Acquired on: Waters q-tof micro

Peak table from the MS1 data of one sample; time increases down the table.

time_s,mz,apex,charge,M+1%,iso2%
85,545.407,3.5e3,1,32,-
85,1163.786,3.4e3,1,62,23
85,866.603,3.2e3,1,76,-
85,647.370,1.8e3,-,-,-
85,1182.304,1.5e3,1,36,-
85,563.658,3.9e3,-,-,-
85,563.801,3.2e3,-,-,-
85,563.634,2.6e3,-,-,-
85,301.186,2.3e3,2,30,-
85,1148.311,3.4e3,-,-,-
85,867.105,3.2e3,2,74,-
85,863.595,1.9e3,2,102,-
85,482.401,1.7e3,1,30,-
86,104.107,3.6e3,-,-,-
86,866.593,1.8e3,-,-,-
86,653.387,5.7e3,1,36,11
86,421.352,2.3e3,-,-,-
87,270.315,1.4e3,-,-,-
88,377.325,2.4e3,-,-,-
88,428.373,5.6e3,1,28,6
90,672.527,1.6e3,1,42,-
92,326.306,3.7e3,1,20,-
92,628.497,1.7e3,1,32,-
93,584.473,1.9e3,-,-,-
93,436.356,6.0e3,-,-,-
94,256.263,1.9e3,-,-,-
94,437.358,1.8e3,-,-,-
95,430.388,6.7e3,-,-,-
95,540.450,2.3e3,-,-,-
95,550.389,1.6e3,-,-,-
96,211.184,1.7e3,-,-,-
97,266.150,3.5e3,-,-,-
97,109.102,3.3e3,-,-,-
97,149.132,2.7e3,-,-,-
97,133.102,2.5e3,-,-,-
97,209.175,2.2e3,-,-,-
97,131.086,1.5e3,-,-,-
97,193.159,1.1e4,1,17,-
97,173.133,7.3e3,1,16,-
97,226.180,5.4e3,1,22,-
